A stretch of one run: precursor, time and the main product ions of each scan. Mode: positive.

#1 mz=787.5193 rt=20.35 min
787.519 100

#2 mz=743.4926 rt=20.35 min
195.004 8
743.492 100

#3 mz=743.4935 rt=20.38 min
195.003 11
688.422 2
743.492 100

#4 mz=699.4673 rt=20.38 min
226.952 6
699.466 100

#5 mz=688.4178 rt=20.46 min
156.034 3
406.164 7
549.489 31
550.491 9
688.420 100

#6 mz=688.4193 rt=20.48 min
406.165 8
549.489 26
550.493 8
688.421 100

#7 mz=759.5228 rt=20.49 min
195.003 17
535.472 4
759.523 100

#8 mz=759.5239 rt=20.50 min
195.004 21
535.473 4
711.406 4
757.500 3
759.523 100

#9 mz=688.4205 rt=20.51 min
406.165 6
549.488 21
550.492 6
688.420 100

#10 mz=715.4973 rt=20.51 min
164.009 4
575.503 21
576.509 9
715.498 100

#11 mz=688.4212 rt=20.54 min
406.165 6
549.489 13
550.493 5
688.421 100

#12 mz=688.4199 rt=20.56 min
406.163 7
549.488 16
550.492 5
688.419 100

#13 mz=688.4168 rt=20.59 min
81.070 2
406.165 7
549.488 13
550.491 5
688.420 100

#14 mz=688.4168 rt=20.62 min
406.164 6
549.487 12
550.491 3
688.419 100

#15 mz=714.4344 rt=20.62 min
95.086 4
120.966 4
164.009 9
432.180 7
575.504 29
576.508 10
712.493 4
714.436 100

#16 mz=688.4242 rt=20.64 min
406.163 8
549.488 11
550.491 3
688.420 100

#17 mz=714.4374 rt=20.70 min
164.009 5
166.975 2
432.181 4
575.506 19
576.509 6
714.437 100

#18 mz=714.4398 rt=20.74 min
95.086 2
164.008 4
166.976 2
432.180 6
575.505 16
576.508 5
714.436 100

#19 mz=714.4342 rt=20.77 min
164.009 2
432.179 5
575.504 14
576.504 4
714.435 100

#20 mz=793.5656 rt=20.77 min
195.004 15
198.975 5
248.066 5
793.564 100

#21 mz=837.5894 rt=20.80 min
226.952 4
837.591 100

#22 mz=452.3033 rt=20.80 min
451.339 17
452.303 100
452.344 7

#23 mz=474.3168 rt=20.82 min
473.347 7
474.317 100

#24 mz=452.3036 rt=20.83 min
413.267 15
452.304 100

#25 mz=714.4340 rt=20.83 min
164.009 2
432.179 6
575.503 16
576.508 5
714.435 100

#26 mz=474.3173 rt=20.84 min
473.345 5
474.317 100

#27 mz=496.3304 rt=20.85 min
90.977 1
226.952 5
496.331 100

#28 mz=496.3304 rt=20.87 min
90.977 2
226.951 3
455.351 1
494.318 1
494.817 1
496.331 100

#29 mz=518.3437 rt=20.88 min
516.327 2
516.829 1
518.344 100

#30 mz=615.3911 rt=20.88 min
615.391 100

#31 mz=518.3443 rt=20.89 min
517.375 2
518.344 100

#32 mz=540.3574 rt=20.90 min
540.357 100

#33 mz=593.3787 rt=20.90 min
562.370 3
593.378 100

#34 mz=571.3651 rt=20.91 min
540.359 11
540.860 5
571.365 100

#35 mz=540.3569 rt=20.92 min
89.060 1
540.357 100

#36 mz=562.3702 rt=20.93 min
429.334 6
562.371 100

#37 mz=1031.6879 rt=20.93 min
1031.686 100

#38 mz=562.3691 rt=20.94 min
133.086 1
429.333 4
560.354 1
562.370 100

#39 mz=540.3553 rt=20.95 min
538.844 1
540.356 100

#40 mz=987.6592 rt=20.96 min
432.179 3
736.419 4
737.421 2
804.402 2
987.660 100

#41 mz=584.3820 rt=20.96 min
584.383 100

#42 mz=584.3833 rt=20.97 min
89.060 1
584.383 100

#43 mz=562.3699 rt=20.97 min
133.086 1
429.331 2
562.369 100

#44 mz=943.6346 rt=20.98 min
943.632 100

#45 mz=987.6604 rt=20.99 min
432.179 6
736.417 7
804.407 4
987.659 100

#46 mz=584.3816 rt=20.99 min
89.060 1
584.382 100

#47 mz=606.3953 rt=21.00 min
606.395 100

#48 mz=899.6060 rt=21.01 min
899.607 100

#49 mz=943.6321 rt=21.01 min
941.648 4
943.634 100

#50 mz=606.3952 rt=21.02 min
89.060 1
133.087 1
606.396 100

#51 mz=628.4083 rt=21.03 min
627.406 2
627.910 1
628.409 100

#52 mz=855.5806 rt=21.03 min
824.555 9
825.055 7
825.558 2
853.672 2
855.581 100

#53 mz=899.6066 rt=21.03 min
899.608 100

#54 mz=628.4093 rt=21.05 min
89.060 1
628.409 100

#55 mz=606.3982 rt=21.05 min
89.060 1
265.964 1
606.395 100

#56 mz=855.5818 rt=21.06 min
824.553 12
825.056 8
825.559 4
853.667 3
855.580 100

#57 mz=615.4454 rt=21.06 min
584.382 7
615.445 100

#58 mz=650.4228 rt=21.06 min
649.458 49
649.960 36
650.423 100
650.461 15

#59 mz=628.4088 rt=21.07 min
89.060 1
628.409 100

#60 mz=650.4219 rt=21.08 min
649.458 35
649.960 28
650.423 100
650.461 9

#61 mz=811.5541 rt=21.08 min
204.041 6
751.508 8
811.554 100

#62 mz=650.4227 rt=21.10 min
89.060 1
650.422 100

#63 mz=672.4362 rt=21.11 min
265.963 2
672.436 100

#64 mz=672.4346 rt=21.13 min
226.953 1
672.435 100

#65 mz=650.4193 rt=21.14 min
649.458 51
649.960 41
650.422 100
650.460 13

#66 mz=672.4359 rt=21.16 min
265.962 2
672.435 100

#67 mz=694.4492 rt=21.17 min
89.060 1
551.502 1
694.449 100

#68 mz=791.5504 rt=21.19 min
70.065 3
96.081 3
116.072 2
198.974 2
731.630 6
732.633 3
789.531 3
789.669 3
791.549 100

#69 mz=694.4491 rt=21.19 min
694.448 100

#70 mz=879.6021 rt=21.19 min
877.589 3
879.603 100

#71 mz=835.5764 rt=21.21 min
90.977 1
551.303 1
833.560 2
835.576 100

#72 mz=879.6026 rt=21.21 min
226.952 1
595.331 1
877.589 2
879.603 100

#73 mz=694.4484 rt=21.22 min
694.449 100

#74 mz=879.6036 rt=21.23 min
595.330 1
877.584 2
879.603 100

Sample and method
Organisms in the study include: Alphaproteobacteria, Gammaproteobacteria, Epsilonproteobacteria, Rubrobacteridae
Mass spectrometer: maXis
Study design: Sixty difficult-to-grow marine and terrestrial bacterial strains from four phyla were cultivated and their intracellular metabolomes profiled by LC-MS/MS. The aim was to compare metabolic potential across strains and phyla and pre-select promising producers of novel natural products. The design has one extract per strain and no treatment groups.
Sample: material: bacterial cells; method: C18 reversed phase, positive ESI, maXis QToF; extract: acetone extract of biomass
Title: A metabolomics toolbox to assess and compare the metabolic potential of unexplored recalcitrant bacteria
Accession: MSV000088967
